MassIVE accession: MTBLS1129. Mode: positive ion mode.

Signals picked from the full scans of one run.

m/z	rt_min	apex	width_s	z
484.885	2.49	1.9e4	2	3
384.771	2.49	9.8e3	2	2
526.691	2.49	7.5e3	2	2
753.781	2.49	7.1e3	2	2
364.166	2.49	6.1e3	1	-
350.877	2.49	6.0e3	2	3
495.534	2.49	6.0e3	2	3
407.679	2.49	5.6e3	1	-
745.788	2.49	5.6e3	2	2
174.021	2.50	2.4e4	3	1
779.854	2.50	1.9e4	3	2
771.872	2.50	1.4e4	3	2
399.921	2.50	8.7e3	3	2
505.261	2.50	7.2e3	3	3
522.289	2.50	5.4e3	2	2
128.019	2.50	1.5e4	102	-
514.916	2.50	1.0e4	3	3
532.891	2.50	9.3e3	3	3
507.592	2.50	7.8e3	3	-
400.170	2.50	6.0e3	2	-
545.799	2.50	5.0e3	2	-
126.997	2.50	4.5e3	2	-
257.187	2.51	5.7e3	3	-
255.942	2.51	1.1e4	2	-
344.179	2.51	5.6e3	2	-
316.055	2.52	2.3e4	1	-
188.919	2.52	1.5e4	1	-
318.879	2.52	1.3e4	2	-
231.907	2.52	1.0e4	9	-
280.097	2.52	9.8e3	2	-
151.035	2.52	9.2e3	59	-
364.184	2.52	1.8e4	2	-
585.373	2.52	7.3e3	2	-
402.167	2.53	1.8e4	3	2
393.674	2.53	4.8e3	3	-
517.909	2.53	3.0e4	2	3
535.880	2.53	2.3e4	2	3
784.344	2.53	2.3e4	2	2
402.415	2.53	1.5e4	2	-
776.358	2.53	1.4e4	2	2
388.934	2.53	1.2e4	2	-
393.429	2.53	1.2e4	2	-
530.554	2.53	1.1e4	2	3
279.092	2.53	8.8e3	67	-
120.080	2.53	8.4e3	4	-
389.181	2.53	8.3e3	1	-
803.313	2.53	7.9e3	2	2
548.529	2.53	7.8e3	2	3
528.558	2.53	7.2e3	2	3
795.330	2.53	6.8e3	1	2
396.669	2.53	6.6e3	2	-
146.058	2.53	6.5e3	2	-
398.168	2.53	6.3e3	2	-
398.417	2.53	6.0e3	2	2
504.581	2.53	5.5e3	2	3
543.204	2.53	5.3e3	2	3
400.128	2.53	5.2e3	2	-
622.294	2.53	5.2e3	2	1
383.192	2.53	5.1e3	2	-
745.385	2.53	5.0e3	2	1
541.205	2.53	4.9e3	1	3
397.538	2.54	2.4e4	2	-
295.128	2.54	1.9e4	2	1
529.297	2.54	7.8e3	2	2
613.783	2.54	7.4e3	2	2
842.378	2.54	5.1e3	2	-
195.087	2.54	4.8e3	2	-
520.584	2.54	4.8e3	2	-
594.805	2.54	3.2e4	2	2
409.523	2.54	1.7e4	2	3
820.900	2.54	1.6e4	3	2
521.269	2.54	9.7e3	2	-
307.395	2.54	7.2e3	2	-
472.790	2.54	6.3e3	2	-
272.936	2.54	6.1e3	3	-
307.642	2.54	4.8e3	2	-
437.753	2.54	4.8e3	2	2
263.138	2.55	1.8e4	2	1
130.158	2.55	1.3e4	2	-
839.873	2.55	6.9e3	2	2
460.923	2.55	5.0e3	2	-
831.893	2.55	4.9e3	2	1
327.200	2.56	2.4e4	2	1
560.258	2.56	1.8e4	3	3
365.156	2.56	4.6e3	1	-
481.224	2.56	2.6e4	2	2
344.227	2.56	1.6e4	2	1
333.802	2.56	5.6e3	2	3
257.979	2.56	4.6e3	3	-
519.251	2.57	9.3e3	2	2
118.122	2.57	5.2e3	3	-
126.990	2.57	4.4e3	6	-
378.160	2.57	2.4e4	2	3
566.730	2.57	1.0e4	2	2
519.243	2.57	8.4e3	3	2
390.807	2.57	4.6e3	3	3
340.819	2.58	9.6e3	2	3
510.725	2.58	5.1e3	2	-
374.205	2.58	4.7e3	2	-
558.749	2.58	4.5e3	2	1
461.635	2.58	4.3e3	2	-
491.750	2.58	3.9e4	2	2
257.975	2.58	5.0e3	5	-
358.197	2.59	9.5e3	3	-
301.634	2.59	7.6e3	2	-
396.509	2.59	7.0e3	2	-
443.255	2.59	5.7e3	2	-
402.169	2.59	3.6e4	2	-
246.170	2.59	3.3e4	2	1
602.250	2.59	2.2e4	2	2
402.505	2.59	1.2e4	2	-
414.485	2.59	1.2e4	3	3
594.268	2.59	9.7e3	1	1
583.525	2.59	6.6e3	1	-
386.732	2.59	6.3e3	2	-
459.990	2.59	5.5e3	2	2
409.158	2.59	4.6e3	2	3
460.239	2.59	4.3e3	2	-
827.923	2.60	3.7e4	2	3
679.216	2.60	2.1e4	3	-
456.232	2.60	2.0e4	2	2
621.444	2.60	1.8e4	3	-
792.081	2.60	1.7e4	2	-
678.927	2.60	1.7e4	2	-
621.204	2.60	1.6e4	2	-
660.921	2.60	1.3e4	3	-
993.703	2.60	1.2e4	2	-
660.628	2.60	1.2e4	2	-
792.415	2.60	1.1e4	3	-
834.414	2.60	1.0e4	2	3
679.494	2.60	9.4e3	3	-
661.058	2.60	8.9e3	2	-
715.498	2.60	6.8e3	3	-
578.430	2.60	6.3e3	2	-
791.739	2.60	6.1e3	2	1
994.103	2.60	5.6e3	2	-
594.567	2.60	5.3e3	3	-
578.183	2.60	5.2e3	3	-
679.642	2.60	5.0e3	3	-
660.489	2.60	4.6e3	2	-
828.421	2.61	3.7e4	2	-
710.362	2.61	3.1e4	2	-
679.067	2.61	2.1e4	2	-
621.327	2.61	2.0e4	3	-
709.653	2.61	1.8e4	2	1
710.505	2.61	1.7e4	2	-
827.750	2.61	1.5e4	2	1
621.573	2.61	1.4e4	2	-
679.355	2.61	1.4e4	2	-
791.911	2.61	1.4e4	2	3
660.774	2.61	1.3e4	3	-
770.738	2.61	1.3e4	2	3
993.501	2.61	1.3e4	2	-
621.695	2.61	1.1e4	2	-
770.567	2.61	1.0e4	3	3
993.908	2.61	9.1e3	2	-
993.304	2.61	8.8e3	2	1
715.355	2.61	8.3e3	2	-
834.250	2.61	8.1e3	3	3
594.435	2.61	7.0e3	2	-
578.311	2.61	6.8e3	2	-
678.779	2.61	6.6e3	2	1
621.819	2.61	6.2e3	3	-
715.213	2.61	5.7e3	3	-
782.568	2.61	5.6e3	2	-
671.060	2.61	5.6e3	2	-
621.072	2.61	5.5e3	3	-
715.640	2.61	5.4e3	2	-
661.206	2.61	5.0e3	3	-
950.283	2.61	5.0e3	3	-
950.490	2.61	5.0e3	2	-
671.206	2.61	4.6e3	2	-
749.393	2.61	4.4e3	2	-
448.188	2.61	3.4e4	2	3
671.776	2.61	1.1e4	2	2
460.837	2.61	7.9e3	2	3
679.503	2.61	7.2e3	3	-
670.920	2.61	6.1e3	2	-
516.288	2.61	5.9e3	2	-
715.796	2.61	5.6e3	2	-
252.123	2.61	5.4e3	2	-
663.789	2.61	4.7e3	3	2
642.480	2.61	4.7e3	2	-
574.266	2.61	4.4e3	2	-
416.543	2.62	1.7e4	2	3
573.754	2.62	7.6e3	2	-
312.660	2.62	6.9e3	2	-
273.951	2.62	5.8e3	3	-
511.260	2.62	5.5e3	2	-
395.491	2.62	4.8e3	2	-
397.888	2.62	1.8e4	2	3
609.276	2.62	1.3e4	2	2
419.168	2.62	5.8e3	3	-
417.204	2.62	5.7e3	2	-
637.786	2.63	3.8e4	2	2
383.897	2.63	3.2e4	2	3
575.342	2.63	2.0e4	2	2
438.177	2.63	1.5e4	2	3
442.589	2.63	1.0e4	3	-
608.310	2.63	8.6e3	2	2
586.332	2.63	7.4e3	1	-
476.268	2.63	6.7e3	2	-
656.756	2.63	6.3e3	2	2
328.886	2.63	6.1e3	2	-
597.322	2.63	4.9e3	2	-
500.598	2.63	8.1e3	2	3
725.396	2.64	2.0e4	2	2
733.845	2.64	7.8e3	2	2
246.167	2.64	7.1e3	3	-
502.216	2.64	5.5e3	2	-
320.124	2.64	4.5e3	2	-
363.210	2.64	2.0e4	3	-
483.940	2.64	2.0e4	2	3
363.455	2.64	1.5e4	2	-
363.706	2.64	6.9e3	2	-
736.386	2.64	5.5e3	2	2
290.945	2.64	5.3e3	82	-
758.370	2.64	5.0e3	2	2
218.974	2.65	4.4e3	3	-
538.943	2.65	7.8e3	2	3
393.208	2.66	3.0e4	2	-
371.227	2.66	1.2e4	2	1
118.122	2.66	5.6e3	2	-
257.979	2.66	5.0e3	3	-
388.253	2.67	2.1e4	2	1
519.768	2.67	1.5e4	2	2
667.091	2.67	5.8e3	2	-
666.843	2.67	4.8e3	2	2
471.198	2.68	1.6e4	2	3
353.653	2.68	8.6e3	2	2
706.292	2.68	7.0e3	2	2
699.360	2.68	5.1e3	2	2
353.907	2.68	5.6e3	2	-
573.264	2.69	2.2e4	2	2
672.352	2.69	1.8e4	2	2
272.186	2.69	1.8e4	2	-
377.146	2.69	1.3e4	2	-
568.913	2.69	9.3e3	2	3
833.889	2.69	9.3e3	2	2
413.457	2.69	9.0e3	2	2
427.188	2.69	8.9e3	3	-
578.311	2.69	8.0e3	2	2
395.160	2.69	7.8e3	2	3
409.722	2.69	7.7e3	2	2
399.126	2.69	7.7e3	2	1
629.333	2.69	5.3e3	3	-
531.607	2.69	5.3e3	2	3
486.268	2.69	5.2e3	2	-
537.614	2.69	2.3e4	2	3
418.202	2.69	1.2e4	2	-
426.940	2.69	9.7e3	3	2
413.706	2.69	9.3e3	2	2
550.940	2.69	7.5e3	2	3
446.238	2.69	6.2e3	2	-
825.903	2.69	5.2e3	2	2
147.091	2.70	1.3e4	4	1
777.626	2.70	9.1e3	2	-
215.125	2.70	7.5e3	3	-
575.302	2.70	7.4e3	2	3
273.951	2.70	5.4e3	3	-
728.894	2.70	4.5e3	3	2
777.882	2.70	1.7e4	2	2
373.842	2.70	1.5e4	2	3
759.373	2.70	1.1e4	2	-
560.257	2.70	7.6e3	2	1
272.933	2.70	7.5e3	25	-
504.584	2.70	6.6e3	2	3
552.271	2.70	6.3e3	3	2
330.201	2.70	4.7e3	3	-
948.964	2.70	4.7e3	2	-
758.969	2.71	2.2e4	2	-
758.774	2.71	1.9e4	2	-
759.171	2.71	1.8e4	2	-
778.139	2.71	1.4e4	3	-
948.461	2.71	9.8e3	3	-
948.209	2.71	8.7e3	2	-
758.571	2.71	8.3e3	2	1
220.063	2.71	5.1e3	2	-
346.198	2.71	4.6e3	3	-
465.921	2.72	9.8e3	2	3
118.122	2.72	5.5e3	3	-
573.305	2.72	1.6e4	2	2
583.698	2.72	9.4e3	2	-
516.309	2.72	9.3e3	3	1
486.582	2.72	8.7e3	2	3
698.373	2.72	8.4e3	2	2
364.187	2.72	8.4e3	3	-
583.906	2.72	7.4e3	3	-
486.419	2.72	6.2e3	2	3
511.756	2.72	5.8e3	3	2
231.907	2.72	5.3e3	5	-
583.494	2.72	5.1e3	3	-
584.100	2.72	4.4e3	2	-
511.506	2.73	6.1e3	2	2
622.798	2.73	3.0e4	2	2
428.184	2.73	7.8e3	2	-
524.611	2.73	6.7e3	2	3
394.873	2.74	3.1e4	2	3
591.809	2.74	1.1e4	2	2
407.523	2.74	5.7e3	2	-
701.340	2.74	5.5e3	2	2
413.884	2.74	2.1e4	2	3
447.565	2.74	1.7e4	2	3
620.318	2.74	7.9e3	2	2
948.957	2.74	6.9e3	3	-
670.842	2.74	5.4e3	2	2
426.532	2.74	4.6e3	2	3
478.483	2.74	4.6e3	1	-
538.528	2.75	7.9e3	3	2
505.233	2.75	4.9e3	3	2
432.279	2.75	2.8e4	2	1
437.235	2.75	2.6e4	2	1
300.199	2.75	1.5e4	2	2
524.198	2.75	1.5e4	2	2
365.862	2.75	1.4e4	2	3
538.784	2.75	1.1e4	2	-
349.802	2.75	1.0e4	2	3
548.292	2.75	1.0e4	3	2
538.534	2.75	8.6e3	2	2
415.252	2.75	8.2e3	2	-
264.141	2.75	6.9e3	2	-
343.539	2.76	1.1e4	2	3
384.870	2.76	7.2e3	2	3
360.236	2.76	6.8e3	3	-
418.556	2.76	5.3e3	2	-
514.807	2.76	4.6e3	2	2
576.799	2.76	4.6e3	3	-
526.065	2.76	1.0e4	2	-
525.668	2.76	8.8e3	2	-
536.800	2.76	7.5e3	2	2
656.831	2.76	5.4e3	2	2
688.772	2.76	4.4e3	2	2
525.868	2.77	1.3e4	2	-
343.129	2.77	1.1e4	2	-
425.715	2.77	8.0e3	3	2
657.075	2.77	6.9e3	2	-
526.273	2.77	6.2e3	3	-
416.200	2.78	3.5e4	2	2
793.440	2.78	2.5e4	2	1
277.805	2.78	2.3e4	3	-
680.359	2.78	1.5e4	2	1
397.427	2.78	1.4e4	2	-
356.683	2.78	1.2e4	2	2
593.327	2.78	9.7e3	2	1
544.627	2.78	8.4e3	2	3
446.260	2.78	6.7e3	3	1
408.213	2.78	6.1e3	2	-
657.084	2.78	5.0e3	3	-
277.802	2.78	2.1e4	3	3
511.297	2.78	6.4e3	2	2
442.927	2.79	3.1e4	2	3
248.220	2.79	1.5e4	2	-
663.882	2.79	1.4e4	2	2
255.945	2.79	1.2e4	18	-
455.575	2.79	7.6e3	2	3
441.785	2.79	7.6e3	2	2
882.566	2.79	5.0e3	2	1
126.991	2.79	4.4e3	20	-
245.135	2.80	5.3e3	2	-
257.975	2.80	5.0e3	9	-
501.286	2.80	2.0e4	2	2
447.598	2.80	9.8e3	2	3
250.605	2.80	7.6e3	2	-
236.999	2.80	5.2e3	16	-
347.177	2.80	4.8e3	2	3
462.254	2.81	2.7e4	2	1
530.757	2.81	8.3e3	2	2
422.733	2.81	6.6e3	2	2
292.084	2.81	6.3e3	2	-
406.681	2.81	5.5e3	2	-
774.406	2.81	4.4e3	2	-
433.982	2.82	1.9e4	3	2
578.971	2.82	1.5e4	2	-
772.419	2.82	1.2e4	2	1
429.730	2.82	8.1e3	2	-
469.255	2.82	7.4e3	3	-
443.468	2.82	7.0e3	2	-
438.254	2.82	6.1e3	3	3
406.675	2.82	5.6e3	2	-
270.797	2.82	5.6e3	2	-
771.421	2.82	5.3e3	2	-
557.295	2.82	4.4e3	3	3
578.308	2.82	3.5e4	3	3
434.235	2.82	1.7e4	2	-
405.690	2.82	9.6e3	3	2
429.481	2.82	8.7e3	3	-
443.720	2.82	7.1e3	2	-
590.957	2.82	5.8e3	2	3
866.956	2.82	4.6e3	3	2
521.778	2.83	4.8e3	3	-
561.329	2.83	4.6e3	2	-
521.243	2.83	8.5e3	2	3
424.162	2.83	5.8e3	2	2
643.831	2.83	5.7e3	2	2
498.946	2.84	3.4e4	2	3
476.307	2.84	2.0e4	2	-
481.261	2.84	1.7e4	1	-
747.910	2.84	1.4e4	2	2
629.636	2.84	8.6e3	2	3
511.595	2.84	8.6e3	2	3
